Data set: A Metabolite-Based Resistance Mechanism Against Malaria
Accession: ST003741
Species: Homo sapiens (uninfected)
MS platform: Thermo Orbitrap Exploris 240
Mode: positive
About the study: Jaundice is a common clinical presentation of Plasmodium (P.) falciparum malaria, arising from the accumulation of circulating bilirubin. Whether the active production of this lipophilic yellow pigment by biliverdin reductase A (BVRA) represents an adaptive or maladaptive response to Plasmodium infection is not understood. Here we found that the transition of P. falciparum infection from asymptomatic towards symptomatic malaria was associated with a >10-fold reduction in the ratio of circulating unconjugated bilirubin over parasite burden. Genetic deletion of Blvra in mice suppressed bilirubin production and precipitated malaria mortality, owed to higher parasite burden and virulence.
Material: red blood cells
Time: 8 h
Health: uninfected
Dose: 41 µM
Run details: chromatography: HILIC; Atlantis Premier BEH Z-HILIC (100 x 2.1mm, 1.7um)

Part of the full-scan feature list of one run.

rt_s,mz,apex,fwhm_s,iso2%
785,329.0149,6.0e4,9,-
785,210.1122,5.4e4,75,-
785,852.1380,5.4e4,9,-
785,166.0859,5.3e4,46,-
785,399.2376,5.2e4,5,-
785,246.1807,5.1e4,7,-
786,857.2673,9.9e4,6,-
786,779.7897,8.6e4,6,-
786,132.0765,8.2e4,13,-
786,857.3675,6.7e4,9,-
786,666.1307,6.4e4,10,-
786,714.6411,6.1e4,6,-
786,311.0511,5.7e4,10,-
786,243.0260,5.6e4,15,-
786,524.9682,5.2e4,10,-
786,702.9487,4.8e4,7,-
786,525.9658,4.8e4,11,-
787,375.2230,1.4e5,6,-
787,127.0976,1.1e5,10,-
787,188.1152,8.6e4,6,-
787,393.3384,8.2e4,42,-
787,730.6910,6.4e4,9,-
787,415.0359,5.7e4,12,-
787,851.9704,4.5e4,12,-
789,118.0860,4.7e5,11,-
789,236.9565,7.8e4,44,-
791,335.9311,1.3e5,17,-
791,273.1382,6.9e4,45,-
791,528.8377,5.7e4,14,-
792,190.9569,1.3e5,21,-
792,249.0713,1.1e5,7,-
792,482.3382,4.7e4,18,-
792,448.8336,4.2e4,12,-
793,430.8610,2.2e5,14,-
793,188.9573,1.5e5,19,-
793,294.9046,1.1e5,16,-
793,392.8814,1.0e5,14,-
793,332.8842,9.9e4,15,-
793,391.8835,6.4e4,15,-
794,373.9107,9.3e4,16,-
794,293.9068,7.2e4,19,-
794,371.0356,5.3e4,15,-
795,431.0719,4.6e5,6,-
795,414.8633,1.0e5,14,-
795,308.0637,9.8e4,7,-
795,218.9838,9.0e4,46,-
795,275.9340,7.4e4,44,-
795,550.8195,4.1e4,13,-
796,452.8429,6.5e4,15,-
796,142.9478,5.5e4,14,-
797,278.8803,4.4e4,13,-
798,262.9064,6.1e4,14,-
802,175.1148,6.4e4,8,-
802,779.6990,5.0e4,7,-
803,89.0973,2.8e5,8,-
803,169.0944,1.0e5,9,-
803,857.3674,6.8e4,13,-
803,387.0296,4.2e4,9,-
804,130.0860,3.9e5,7,-
804,857.4673,6.5e4,6,-
804,152.1292,6.5e4,7,-
804,478.9894,4.9e4,8,-
805,136.1061,1.5e5,7,-
805,399.9832,5.9e4,8,-
805,252.1438,4.3e4,24,-
808,130.1588,3.7e5,86,-
809,118.0860,4.8e5,207,-
809,194.1172,4.3e5,44,-
809,841.4435,4.5e4,11,-
810,233.1856,5.8e4,31,-
810,273.0366,5.5e4,17,-
811,375.3210,2.1e5,34,-
811,425.1959,1.5e5,10,-
811,205.1179,1.1e5,6,-
812,262.1393,8.7e4,8,-
812,241.0308,8.3e4,7,-
812,305.1087,4.4e4,6,-
813,249.0450,8.3e4,7,-
814,349.2076,8.0e4,7,-
814,273.2532,5.4e4,31,-
814,376.3244,4.8e4,43,-
814,708.5101,4.8e4,32,-
815,262.9064,5.9e4,16,-
816,489.1138,1.1e5,6,-
817,337.1712,1.5e5,12,-
820,374.3007,1.2e5,10,-
820,272.2328,4.9e4,6,-
822,351.2054,3.9e5,6,-
822,103.1227,8.0e4,41,-
823,129.1384,3.9e5,4,-
823,841.4438,9.6e4,7,-
823,890.7045,6.0e4,8,-
823,286.9933,4.7e4,10,-
823,675.8660,4.4e4,13,-
823,796.9470,4.2e4,10,-
824,483.1219,1.1e5,6,-
824,841.1661,1.0e5,7,-
824,779.5171,8.4e4,6,-
824,797.2636,8.0e4,6,-
824,275.0375,6.9e4,10,-
824,890.8821,6.6e4,7,-
824,155.0788,6.1e4,8,-
824,442.0623,5.1e4,6,-
824,419.0830,4.5e4,5,-
825,72.0806,5.3e5,8,-
825,225.1264,4.8e5,8,4
825,357.2160,2.7e5,4,-
825,147.1619,2.2e5,6,-
825,175.1186,2.0e5,5,-
825,203.2227,1.5e5,5,-
825,265.1866,1.1e5,5,-
825,385.1452,8.5e4,6,-
825,321.1061,8.2e4,6,-
825,373.0141,8.2e4,10,-
825,401.1103,8.1e4,7,-
825,420.0806,7.6e4,6,-
825,218.1859,6.8e4,6,-
825,322.1040,6.5e4,6,-
825,287.9912,6.0e4,10,-
825,138.1138,5.7e4,5,-
825,217.0492,5.5e4,7,-
825,441.0648,5.5e4,7,-
825,236.0198,5.4e4,8,-
825,799.5272,5.1e4,5,-
825,796.8949,4.6e4,7,-
825,779.7903,4.4e4,6,-
826,129.1384,3.7e5,4,-
826,134.0940,1.2e5,6,-
826,112.1119,1.0e5,6,-
826,890.6460,6.6e4,5,-
826,177.0607,6.4e4,8,-
826,841.2220,6.3e4,10,-
826,893.0563,6.0e4,6,-
826,75.0919,5.3e4,9,-
826,843.4428,4.3e4,7,-
827,245.2332,1.1e5,7,-
827,841.2780,7.9e4,10,-
827,235.0219,6.4e4,9,-
828,841.3310,7.1e4,5,-
829,890.5267,4.8e4,12,-
831,374.3006,9.7e4,140,-
831,272.2328,4.4e4,112,-
832,841.3891,6.8e4,6,-
833,890.9414,6.9e4,3,-
834,347.1668,1.0e5,7,-
835,841.1664,6.9e4,3,-
836,505.1526,1.2e5,8,-
838,335.1919,1.5e5,7,-
839,194.1171,3.9e5,43,-
840,184.0729,2.2e5,79,-
844,893.2348,6.3e4,7,-
846,608.0877,1.8e5,7,-
846,797.3165,5.0e4,9,-
849,279.0928,5.3e4,156,-
850,74.0970,2.1e5,4,-
850,291.1294,4.1e4,7,-
851,319.1606,2.4e5,6,-
851,799.4748,5.2e4,7,-
852,462.1936,4.3e4,6,-
853,759.3511,5.7e4,8,-
856,799.4742,7.9e4,6,-
858,797.3691,4.1e4,6,-
863,74.0974,1.3e5,6,-
863,261.0365,6.3e4,17,-
863,757.3013,4.7e4,19,-
863,832.3424,4.2e4,5,-
864,890.9996,9.3e4,8,-
865,462.1934,5.0e4,6,-
867,234.1444,5.9e4,7,-
868,797.3161,5.7e4,12,-
870,799.5275,8.2e4,7,-
872,723.3830,4.3e4,7,-
874,723.1924,4.6e4,6,-
875,74.0976,6.5e4,12,-
876,799.6866,5.6e4,8,-
877,245.2331,1.3e5,33,-
878,798.5259,4.6e4,6,-
879,832.2702,4.4e4,8,-
880,797.1052,9.8e4,11,-
881,840.3319,5.7e4,13,-
883,843.3877,5.0e4,15,-
883,757.1507,1.0e5,7,-
883,757.4003,5.8e4,6,-
883,844.1124,4.1e4,12,-
886,194.1171,3.6e5,10,-
886,449.0762,8.4e4,7,-
886,893.2929,8.3e4,6,-
886,453.0833,8.0e4,7,-
886,842.3322,5.6e4,7,-
886,844.4410,5.1e4,7,-
887,842.4435,5.7e4,21,-
888,798.5248,6.2e4,7,-
892,841.0545,9.4e4,19,-
892,840.3868,4.6e4,12,-
893,896.7594,6.3e4,16,-
893,842.9980,4.8e4,16,-
893,797.4216,4.8e4,7,-
894,757.4508,6.0e4,10,-
894,723.4304,4.8e4,27,-
894,424.1012,4.6e4,11,-
